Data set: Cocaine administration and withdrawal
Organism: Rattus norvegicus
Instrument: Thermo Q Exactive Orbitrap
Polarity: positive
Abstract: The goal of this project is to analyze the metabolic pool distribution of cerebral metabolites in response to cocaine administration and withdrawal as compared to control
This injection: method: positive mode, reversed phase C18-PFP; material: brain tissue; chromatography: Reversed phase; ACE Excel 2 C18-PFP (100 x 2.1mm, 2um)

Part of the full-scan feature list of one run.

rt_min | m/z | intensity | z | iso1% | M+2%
2.54 | 198.1 | 2.7e5 | 1 | 23 | -
2.55 | 598.2 | 1.5e5 | - | - | -
2.55 | 416.1 | 1.2e6 | 1 | 23 | 7
2.56 | 170.2 | 2.2e6 | 1 | 13 | -
2.56 | 187.0 | 8.5e5 | 1 | 14 | -
2.56 | 360.0 | 2.6e5 | - | - | -
2.56 | 446.9 | 2.0e5 | - | - | -
2.57 | 169.2 | 8.1e6 | - | - | -
2.57 | 186.0 | 2.4e6 | - | - | -
2.57 | 168.3 | 1.7e6 | - | - | -
2.57 | 336.8 | 1.3e6 | 1 | 38 | 9
2.57 | 359.0 | 5.3e5 | - | - | -
2.57 | 335.9 | 4.1e5 | - | - | -
2.57 | 358.0 | 2.7e5 | - | - | -
2.57 | 191.1 | 2.0e5 | - | - | -
2.57 | 364.1 | 1.5e5 | - | - | -
2.57 | 433.2 | 1.4e5 | 1 | 38 | 23
2.57 | 363.3 | 1.3e5 | - | - | -
2.58 | 335.4 | 2.2e5 | - | - | -
2.58 | 352.8 | 5.6e5 | 1 | 19 | 9
2.58 | 261.2 | 2.3e5 | 1 | 18 | -
2.58 | 351.8 | 2.3e5 | - | - | -
2.58 | 573.8 | 1.3e5 | 1 | 53 | -
2.59 | 368.8 | 3.4e6 | 1 | 17 | 3
2.59 | 390.9 | 2.9e5 | 1 | 19 | 12
2.60 | 185.1 | 6.5e6 | - | - | -
2.60 | 202.0 | 1.1e6 | 1 | 13 | -
2.60 | 368.1 | 4.8e5 | - | - | -
2.60 | 385.7 | 3.6e5 | 1 | 16 | -
2.60 | 201.3 | 2.8e5 | - | - | -
2.60 | 384.9 | 1.7e5 | - | - | -
2.60 | 207.2 | 1.6e5 | - | - | -
2.62 | 711.0 | 1.4e5 | - | - | -
2.63 | 567.0 | 2.7e5 | - | - | -
2.64 | 401.2 | 2.2e5 | - | - | -
2.64 | 357.1 | 1.6e5 | 1 | 21 | -
2.65 | 401.8 | 8.4e5 | 1 | 22 | 4
2.65 | 194.1 | 1.4e5 | - | - | -
2.65 | 400.0 | 1.4e5 | - | - | -
2.65 | 344.2 | 4.4e5 | 1 | 20 | -
2.65 | 569.1 | 2.2e5 | 1 | 24 | -
2.66 | 235.2 | 5.8e5 | 1 | 15 | 3
2.66 | 95.9 | 2.1e5 | - | - | -
2.66 | 725.0 | 1.7e5 | - | - | -
2.67 | 627.9 | 1.6e5 | - | - | -
2.69 | 195.9 | 1.4e5 | - | - | -
2.69 | 564.0 | 5.1e5 | 1 | 5 | -
2.69 | 190.1 | 2.6e5 | 1 | 16 | -
2.69 | 751.5 | 1.6e5 | - | - | -
2.71 | 267.9 | 2.6e5 | 1 | 14 | -
2.71 | 251.1 | 1.9e5 | 1 | 17 | -
2.71 | 302.2 | 1.9e5 | 1 | 24 | 12
2.71 | 95.6 | 1.5e5 | - | - | -
2.71 | 150.2 | 1.4e5 | - | - | -
2.71 | 597.9 | 1.4e5 | - | - | -
2.72 | 449.8 | 2.7e5 | - | - | -
2.72 | 699.1 | 1.5e5 | - | - | -
2.73 | 364.1 | 9.6e5 | 1 | 22 | 3
2.73 | 200.1 | 4.9e7 | 1 | 10 | -
2.73 | 202.1 | 1.5e7 | 1 | 10 | 1
2.73 | 362.0 | 2.9e6 | 1 | 18 | -
2.73 | 398.7 | 1.7e6 | 1 | 21 | -
2.73 | 400.7 | 1.2e6 | 1 | 16 | 11
2.73 | 698.9 | 1.9e5 | - | - | -
2.73 | 559.5 | 1.7e5 | 1 | 43 | -
2.73 | 367.9 | 1.4e5 | - | - | -
2.73 | 231.2 | 1.4e5 | - | - | -
2.74 | 350.8 | 1.3e5 | 1 | 25 | -
2.75 | 874.9 | 5.2e5 | - | - | -
2.75 | 656.6 | 1.5e6 | - | - | -
2.76 | 525.5 | 6.4e5 | 1 | 8 | 3
2.76 | 669.9 | 1.9e5 | 1 | 28 | 15
2.76 | 875.5 | 1.9e5 | - | - | -
2.77 | 502.9 | 2.8e5 | - | - | -
2.77 | 495.6 | 1.5e5 | 1 | 25 | -
2.79 | 245.2 | 2.4e5 | 1 | 16 | -
2.79 | 539.1 | 5.0e5 | 1 | 26 | 8
2.80 | 985.8 | 1.5e5 | 1 | 62 | -
2.81 | 740.0 | 7.4e5 | - | - | -
2.81 | 592.2 | 5.2e5 | - | - | -
2.81 | 161.1 | 1.3e5 | - | - | -
2.82 | 388.2 | 6.8e5 | 1 | 16 | 3
2.82 | 808.6 | 2.4e5 | - | - | -
2.82 | 492.1 | 1.7e5 | - | - | -
2.82 | 727.7 | 1.4e5 | - | - | -
2.83 | 969.9 | 3.4e5 | - | - | -
2.83 | 166.1 | 2.8e5 | - | - | -
2.83 | 970.1 | 3.7e5 | - | - | -
2.84 | 510.0 | 5.4e5 | - | - | -
2.84 | 679.6 | 3.3e5 | 1 | 7 | -
2.84 | 149.1 | 1.3e5 | - | - | -
2.85 | 679.2 | 1.9e5 | - | - | -
2.87 | 377.2 | 5.2e6 | 1 | 20 | 3
2.87 | 752.6 | 4.3e5 | 1 | 27 | 5
2.88 | 570.8 | 1.6e5 | - | - | -
2.89 | 592.5 | 6.5e5 | - | - | -
2.89 | 506.5 | 4.6e5 | 1 | 18 | 15
2.89 | 789.5 | 3.0e5 | - | - | -
2.89 | 570.6 | 1.3e5 | - | - | -
2.90 | 95.9 | 4.0e5 | - | - | -
2.90 | 674.8 | 3.2e5 | - | - | -
2.90 | 236.0 | 2.6e5 | 1 | 12 | -
2.90 | 793.3 | 2.2e5 | - | - | -
2.90 | 634.9 | 2.1e5 | 1 | 20 | -
2.90 | 624.4 | 2.3e5 | - | - | -
2.90 | 468.6 | 1.5e5 | - | - | -
2.91 | 811.0 | 3.0e5 | - | - | -
2.91 | 624.2 | 2.0e5 | 1 | 44 | -
2.92 | 972.9 | 5.7e5 | 1 | 22 | -
2.92 | 818.6 | 2.0e6 | - | - | -
2.92 | 655.1 | 1.6e6 | - | - | -
2.92 | 545.9 | 3.4e5 | 1 | 30 | -
2.92 | 675.8 | 3.3e5 | - | - | -
2.92 | 900.6 | 1.6e5 | - | - | -
2.93 | 642.0 | 2.7e5 | 1 | 23 | -
2.93 | 375.2 | 1.4e5 | 1 | 21 | -
2.94 | 817.8 | 2.3e5 | - | - | -
2.94 | 855.5 | 1.9e5 | 1 | 20 | -
2.94 | 755.8 | 1.3e5 | - | - | -
2.94 | 244.1 | 1.0e7 | 1 | 13 | -
2.94 | 246.0 | 9.5e6 | 1 | 11 | 1
2.94 | 488.6 | 2.4e5 | - | - | -
2.95 | 440.0 | 1.6e5 | - | - | -
2.95 | 441.8 | 1.3e5 | 1 | 30 | 13
2.95 | 440.9 | 1.3e5 | - | - | -
2.96 | 702.3 | 2.3e6 | - | - | -
2.96 | 877.6 | 2.1e6 | - | - | -
2.96 | 585.5 | 4.8e5 | - | - | -
2.96 | 196.0 | 3.8e5 | - | - | -
2.96 | 197.1 | 2.5e5 | - | - | -
2.96 | 876.9 | 1.8e5 | - | - | -
2.96 | 648.5 | 1.4e5 | - | - | -
2.96 | 432.3 | 4.9e5 | 1 | 20 | 6
2.96 | 734.7 | 1.7e5 | - | - | -
2.96 | 613.8 | 1.6e5 | 1 | 19 | 23
2.96 | 918.0 | 1.5e5 | 1 | 32 | -
2.97 | 599.6 | 1.5e6 | - | - | -
2.97 | 798.8 | 6.1e5 | 1 | 37 | -
2.97 | 479.8 | 2.5e5 | - | - | -
2.98 | 638.4 | 4.6e5 | - | - | -
2.98 | 511.1 | 1.5e5 | 1 | 21 | -
2.98 | 723.8 | 1.4e5 | 1 | 29 | 17
2.99 | 910.4 | 2.0e5 | - | - | -
2.99 | 850.7 | 1.3e5 | 1 | 32 | -
3.00 | 910.0 | 3.3e5 | - | - | -
3.00 | 682.9 | 8.4e5 | - | - | -
3.00 | 546.6 | 3.5e5 | - | - | -
3.00 | 531.9 | 2.2e5 | - | - | -
3.00 | 682.3 | 1.5e5 | - | - | -
3.01 | 708.7 | 3.3e5 | - | - | -
3.02 | 596.1 | 1.6e6 | - | - | -
3.02 | 595.3 | 2.9e5 | - | - | -
3.02 | 477.0 | 2.7e5 | 1 | 6 | -
3.02 | 794.2 | 7.6e5 | - | - | -
3.02 | 729.1 | 2.1e5 | - | - | -
3.02 | 590.2 | 1.6e5 | - | - | -
3.03 | 905.3 | 3.1e5 | 1 | 15 | -
3.03 | 214.1 | 3.0e5 | 1 | 18 | -
3.03 | 786.5 | 1.3e5 | 1 | 26 | -
3.04 | 558.2 | 2.1e5 | - | - | -
3.04 | 744.0 | 2.0e5 | - | - | -
3.04 | 679.5 | 8.5e5 | - | - | -
3.04 | 603.7 | 3.1e5 | - | - | -
3.04 | 753.9 | 3.0e5 | - | - | -
3.04 | 543.7 | 2.8e5 | 1 | 9 | -
3.04 | 673.4 | 1.4e5 | - | - | -
3.04 | 237.1 | 1.3e5 | 1 | 23 | -
3.05 | 754.3 | 6.2e5 | 1 | 9 | -
3.05 | 959.4 | 1.6e5 | - | - | -
3.05 | 904.9 | 1.4e5 | - | - | -
3.06 | 639.7 | 2.4e5 | 1 | 34 | -
3.06 | 678.9 | 2.2e5 | - | - | -
3.07 | 767.6 | 5.6e5 | - | - | -
3.07 | 641.5 | 1.8e5 | - | - | -
3.07 | 958.8 | 1.5e5 | - | - | -
3.07 | 771.0 | 1.3e6 | - | - | -
3.07 | 616.9 | 3.2e5 | - | - | -
3.08 | 736.7 | 2.8e5 | 1 | 15 | -
3.09 | 736.0 | 2.8e5 | - | - | -
3.09 | 476.3 | 3.9e5 | 1 | 23 | 7
3.10 | 742.2 | 1.6e5 | - | - | -
3.10 | 760.8 | 1.5e5 | - | - | -
3.11 | 761.5 | 1.6e6 | - | - | -
3.11 | 813.5 | 8.0e5 | 1 | 8 | -
3.11 | 609.4 | 7.1e5 | - | - | -
3.11 | 651.0 | 1.6e5 | - | - | -
3.11 | 813.1 | 3.6e5 | - | - | -
3.13 | 732.7 | 3.3e5 | - | - | -
3.13 | 376.1 | 2.6e5 | 1 | 19 | -
3.13 | 160.2 | 7.1e5 | 1 | 13 | -
3.14 | 139.2 | 6.3e5 | 1 | 11 | -
3.14 | 855.2 | 3.9e5 | 1 | 32 | -
3.14 | 662.6 | 3.0e5 | 1 | 43 | -
3.14 | 684.4 | 2.9e5 | 1 | 14 | -
3.14 | 170.9 | 1.8e5 | - | - | -
3.14 | 95.5 | 1.7e5 | - | - | -
3.14 | 757.2 | 1.4e5 | - | - | -
3.15 | 234.0 | 3.7e6 | 1 | 12 | 2
3.15 | 217.2 | 2.2e6 | 1 | 10 | 2
3.15 | 758.0 | 1.4e6 | - | - | -
3.15 | 811.2 | 4.0e5 | - | - | -
3.15 | 449.6 | 3.7e5 | 1 | 18 | -
3.15 | 810.4 | 2.7e5 | - | - | -
3.15 | 239.1 | 2.3e5 | 1 | 13 | -
3.15 | 267.1 | 2.3e5 | 1 | 18 | 11
3.15 | 649.4 | 2.0e5 | - | - | -
3.15 | 454.9 | 1.8e5 | - | - | -
3.15 | 727.0 | 1.5e5 | 1 | 26 | -
3.15 | 606.6 | 5.1e5 | 1 | 8 | -
3.16 | 716.1 | 2.6e5 | 1 | 24 | -
3.17 | 895.1 | 1.9e5 | 1 | 19 | -
3.17 | 720.0 | 2.0e5 | - | - | -
3.18 | 959.5 | 1.5e5 | 1 | 46 | -
3.19 | 96.8 | 2.3e6 | - | - | -
3.19 | 118.2 | 2.7e5 | - | - | -
3.20 | 520.3 | 3.3e5 | 1 | 29 | 5
3.21 | 722.1 | 3.8e5 | - | - | -
3.21 | 902.0 | 3.5e5 | 1 | 15 | -
3.22 | 762.7 | 2.2e5 | - | - | -
3.24 | 599.4 | 1.7e5 | - | - | -
3.24 | 719.1 | 4.9e5 | - | - | -
3.24 | 898.5 | 4.8e5 | - | - | -
3.25 | 95.7 | 3.1e5 | - | - | -
3.27 | 186.1 | 1.6e5 | - | - | -
3.29 | 741.1 | 3.9e5 | - | - | -
3.29 | 192.2 | 2.1e5 | 1 | 18 | -
3.30 | 564.3 | 2.9e5 | 1 | 29 | 10
3.30 | 798.6 | 2.1e5 | - | - | -
3.31 | 797.9 | 1.9e5 | - | - | -
3.31 | 798.3 | 2.6e5 | - | - | -
3.31 | 638.8 | 2.5e5 | 1 | 10 | -
3.34 | 635.9 | 1.5e5 | - | - | -
3.34 | 794.7 | 3.5e5 | - | - | -
3.35 | 151.2 | 2.1e6 | 1 | 16 | 2
3.35 | 150.2 | 1.9e5 | - | - | -
3.39 | 608.3 | 1.9e5 | 1 | 32 | 10
3.39 | 313.2 | 1.6e5 | 1 | 14 | -
3.40 | 817.7 | 1.6e5 | 1 | 29 | -
3.41 | 817.2 | 2.5e5 | 1 | 36 | -
3.43 | 95.9 | 3.6e5 | - | - | -
3.44 | 470.0 | 5.5e5 | 1 | 26 | 4
3.44 | 453.4 | 3.6e5 | 1 | 29 | 6
3.44 | 475.4 | 1.9e5 | 1 | 30 | -
3.44 | 247.2 | 1.7e5 | 1 | 21 | -
3.44 | 264.0 | 1.5e5 | 1 | 18 | -
3.46 | 130.2 | 1.8e5 | - | - | -
3.47 | 335.2 | 2.1e5 | - | - | -
3.47 | 652.3 | 1.8e5 | 1 | 23 | -
3.48 | 850.0 | 3.0e5 | - | - | -
3.48 | 166.2 | 1.8e5 | - | - | -
3.49 | 767.5 | 2.2e5 | - | - | -
3.49 | 738.1 | 1.9e5 | - | - | -
3.50 | 181.2 | 8.8e6 | - | - | -
3.50 | 182.2 | 2.6e6 | 1 | 13 | -
3.50 | 199.0 | 2.2e6 | 1 | 18 | 3
3.50 | 203.1 | 8.2e5 | - | - | -
3.50 | 382.9 | 3.0e5 | - | - | -
3.50 | 204.2 | 2.2e5 | - | - | -
3.50 | 596.9 | 2.1e5 | 1 | 62 | -
3.50 | 594.9 | 2.1e5 | - | - | -
3.50 | 595.9 | 1.7e5 | - | - | -
3.50 | 383.9 | 1.6e5 | 1 | 41 | 11
3.50 | 593.9 | 1.5e5 | - | - | -
3.50 | 198.0 | 8.1e6 | - | - | -
3.50 | 180.3 | 1.4e6 | - | - | -
3.50 | 360.7 | 1.0e6 | 1 | 36 | 11
3.50 | 135.2 | 4.1e5 | - | - | -
3.50 | 378.7 | 2.3e5 | - | - | -
3.50 | 737.6 | 2.2e5 | - | - | -
3.50 | 359.6 | 2.1e5 | - | - | -
3.50 | 250.0 | 1.4e5 | - | - | -
3.51 | 376.3 | 1.3e5 | - | - | -
3.54 | 357.3 | 3.4e5 | - | - | -
3.55 | 389.3 | 1.6e5 | - | - | -
3.57 | 186.1 | 1.6e5 | - | - | -
3.61 | 828.8 | 1.9e5 | 1 | 12 | -
3.61 | 379.3 | 2.8e5 | 1 | 25 | 9
3.61 | 920.8 | 1.6e5 | - | - | -
3.64 | 145.2 | 1.3e5 | - | - | -
3.68 | 401.3 | 3.2e5 | - | - | -
3.70 | 280.2 | 2.3e5 | 1 | 24 | 9
3.73 | 151.2 | 1.5e6 | 1 | 12 | -
3.73 | 181.9 | 5.0e5 | - | - | -
3.73 | 168.1 | 1.9e5 | - | - | -
3.73 | 182.9 | 1.8e5 | - | - | -
3.73 | 150.1 | 6.6e6 | - | - | -
3.73 | 299.0 | 7.4e5 | - | - | -
3.73 | 167.0 | 5.3e5 | - | - | -
3.73 | 299.9 | 3.4e5 | 1 | 26 | 6
3.73 | 423.3 | 2.6e5 | 1 | 10 | -
3.73 | 298.1 | 2.0e5 | - | - | -
3.73 | 172.1 | 2.0e5 | - | - | -
3.73 | 396.0 | 1.4e5 | - | - | -
3.73 | 429.9 | 1.3e5 | - | - | -
3.74 | 166.3 | 2.3e5 | - | - | -
3.75 | 916.5 | 1.9e5 | 1 | 61 | -
3.76 | 378.0 | 1.4e5 | 1 | 36 | 18
3.76 | 95.9 | 3.1e5 | - | - | -
3.77 | 180.1 | 6.9e5 | - | - | -
3.77 | 163.2 | 2.1e5 | - | - | -
3.79 | 445.4 | 4.4e5 | 1 | 9 | 11
3.79 | 849.2 | 1.5e5 | 1 | 28 | -
3.80 | 848.7 | 1.7e5 | - | - | -
3.82 | 171.2 | 2.2e6 | 1 | 12 | -
3.82 | 243.1 | 3.9e5 | 1 | 18 | -
3.82 | 341.0 | 1.9e5 | 1 | 24 | 7
3.84 | 467.4 | 3.3e5 | - | - | -
3.89 | 319.0 | 9.5e5 | - | - | -
3.89 | 320.0 | 5.1e5 | 1 | 28 | 8
3.89 | 302.2 | 4.3e5 | - | - | -
3.89 | 303.2 | 1.7e5 | 1 | 23 | -
3.89 | 626.0 | 1.6e5 | 1 | 42 | -
3.89 | 603.0 | 6.3e5 | - | - | -
3.89 | 603.9 | 5.6e5 | 1 | 59 | 18
3.89 | 301.2 | 5.4e5 | - | - | -
3.89 | 318.1 | 2.6e5 | - | - | -
3.89 | 602.1 | 2.3e5 | - | - | -
3.89 | 324.3 | 1.4e5 | - | - | -
3.89 | 624.9 | 1.3e5 | - | - | -
3.90 | 300.4 | 1.8e5 | - | - | -
3.90 | 196.0 | 3.4e5 | - | - | -
3.92 | 511.5 | 3.7e5 | 1 | 14 | -
3.95 | 212.0 | 2.4e5 | - | - | -
3.95 | 147.1 | 1.5e5 | - | - | -
3.96 | 306.2 | 1.6e5 | 1 | 18 | 11
3.97 | 533.5 | 3.6e5 | 1 | 19 | -
3.97 | 96.0 | 3.2e5 | - | - | -
3.98 | 220.1 | 1.7e5 | - | - | -
4.00 | 555.4 | 3.5e5 | - | - | -
4.01 | 366.3 | 7.2e5 | 1 | 24 | 3
4.04 | 957.4 | 1.4e5 | - | - | -
4.07 | 95.6 | 1.4e5 | - | - | -
4.08 | 599.3 | 1.5e5 | - | - | -
4.10 | 621.8 | 1.7e5 | - | - | -
4.12 | 621.5 | 1.9e5 | - | - | -
4.12 | 139.2 | 3.4e5 | 1 | 10 | -
4.12 | 195.2 | 2.5e5 | - | - | -
4.12 | 213.1 | 1.9e5 | 1 | 18 | -
4.13 | 212.0 | 7.0e5 | - | - | -
4.13 | 908.8 | 5.7e5 | - | - | -
4.13 | 841.1 | 2.1e5 | - | - | -
4.14 | 908.5 | 5.0e5 | 1 | 37 | -
4.14 | 915.8 | 1.3e5 | - | - | -
4.14 | 643.6 | 1.7e5 | 1 | 21 | -
4.17 | 449.9 | 1.7e5 | - | - | -
4.19 | 464.4 | 1.8e5 | - | - | -
4.20 | 805.9 | 1.3e5 | - | - | -
4.22 | 709.6 | 1.4e5 | - | - | -
4.22 | 479.2 | 2.0e5 | - | - | -
4.22 | 870.1 | 1.7e5 | 1 | 40 | 21
4.23 | 932.7 | 5.5e5 | 1 | 25 | -
4.25 | 493.8 | 1.9e5 | - | - | -
4.27 | 96.1 | 2.8e5 | - | - | -
4.27 | 508.4 | 1.7e5 | - | - | -
4.29 | 917.0 | 1.7e5 | - | - | -
4.29 | 523.2 | 2.8e5 | 1 | 17 | -
4.32 | 537.9 | 2.7e5 | - | - | -
4.32 | 198.0 | 2.0e5 | - | - | -
4.34 | 552.6 | 2.7e5 | - | - | -
4.34 | 95.7 | 2.6e5 | - | - | -
4.36 | 567.2 | 2.5e5 | - | - | -
4.38 | 582.0 | 2.1e5 | - | - | -
4.39 | 976.7 | 2.1e5 | 1 | 16 | -
4.39 | 987.6 | 1.4e5 | - | - | -
4.39 | 596.8 | 1.4e5 | - | - | -
4.40 | 919.9 | 1.5e5 | 1 | 77 | -
4.42 | 611.4 | 1.5e5 | - | - | -
4.44 | 102.2 | 2.7e5 | - | - | -
4.45 | 95.6 | 1.6e5 | - | - | -
4.49 | 865.6 | 1.3e5 | 1 | 40 | -
4.51 | 242.0 | 2.1e6 | 1 | 15 | 7
4.51 | 225.2 | 1.0e6 | - | - | -
4.51 | 256.1 | 2.1e5 | - | - | -
4.51 | 256.9 | 1.9e5 | 1 | 18 | 11
4.51 | 465.7 | 1.5e5 | - | - | -
4.52 | 226.1 | 9.6e5 | - | - | -
4.52 | 209.2 | 3.6e5 | - | - | -
4.52 | 227.1 | 3.2e5 | 1 | 16 | -
4.52 | 199.2 | 3.1e5 | - | - | -
4.53 | 95.8 | 2.9e5 | - | - | -
4.53 | 208.3 | 1.3e5 | - | - | -
4.69 | 943.5 | 1.3e5 | - | - | -
4.72 | 256.0 | 4.6e5 | 1 | 19 | -
4.72 | 239.2 | 2.1e5 | 1 | 16 | 11
4.75 | 158.2 | 5.5e5 | 1 | 12 | 6
4.77 | 396.0 | 2.2e5 | 1 | 18 | 2
4.78 | 95.9 | 2.8e5 | - | - | -
4.80 | 279.2 | 2.4e5 | 1 | 27 | -
4.83 | 927.8 | 2.0e5 | - | - | -
4.83 | 986.2 | 1.9e5 | - | - | -
4.83 | 935.2 | 1.9e5 | - | - | -
4.83 | 972.3 | 1.5e5 | - | - | -
4.84 | 984.0 | 1.8e5 | - | - | -
4.84 | 939.5 | 1.6e5 | - | - | -
4.84 | 988.6 | 1.5e5 | - | - | -
4.84 | 926.4 | 1.5e5 | - | - | -
4.84 | 966.1 | 1.5e5 | - | - | -
4.84 | 963.6 | 1.5e5 | - | - | -
4.84 | 945.8 | 1.4e5 | - | - | -
4.84 | 967.8 | 1.4e5 | - | - | -
